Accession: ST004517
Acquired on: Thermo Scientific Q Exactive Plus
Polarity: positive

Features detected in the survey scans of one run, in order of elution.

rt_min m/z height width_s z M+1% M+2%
2.72 109.1013 4.9e5 363 - - -
2.73 99.5123 7.8e5 123 - - -
2.73 174.1278 5.4e5 644 - - -
2.74 219.1340 1.0e6 9 1 12 -
2.75 139.9822 6.0e5 231 - - -
2.75 162.9983 4.9e5 337 - - -
2.77 203.1178 1.2e6 9 1 13 -
2.84 254.1599 1.2e6 8 1 10 -
2.84 191.0914 9.3e5 11 1 8 -
2.90 255.1452 1.1e6 15 1 11 -
2.90 238.1187 8.1e5 14 1 11 -
2.94 173.1650 7.5e5 10 1 9 -
2.95 246.1450 5.1e5 8 1 10 -
3.01 203.1392 1.2e6 8 1 9 -
3.08 113.9638 1.5e6 5 - - -
3.08 115.0390 8.3e5 10 1 5 -
3.15 113.9638 1.5e6 20 - - -
3.21 233.1497 3.4e6 8 1 10 1
3.23 86.0966 1.1e6 66 - - -
3.23 143.1180 1.1e6 8 1 7 -
3.23 219.1341 6.3e5 8 1 11 -
3.24 173.1650 7.0e5 8 1 8 -
3.28 121.0318 4.8e5 100 - - -
3.30 100.0757 4.2e6 3 - - -
3.39 261.1446 3.1e6 8 1 12 1
3.39 212.1493 1.1e6 10 1 9 -
3.39 243.1341 9.8e5 8 1 12 -
3.40 205.0973 2.2e6 83 - - -
3.40 158.9614 1.9e6 228 - - -
3.42 242.0999 6.2e5 10 1 11 -
3.44 158.1177 2.3e6 11 1 8 -
3.45 112.1121 5.9e5 8 1 7 -
3.47 188.0707 1.3e6 74 - - -
3.51 254.1598 2.4e6 8 1 10 1
3.52 209.1021 1.4e6 9 1 8 -
3.52 176.9720 5.1e5 106 - - -
3.63 91.0390 5.8e5 13 - - -
3.66 203.1392 8.4e5 6 1 8 -
3.70 189.1234 9.7e5 7 1 8 -
3.72 233.1498 6.9e5 7 1 10 -
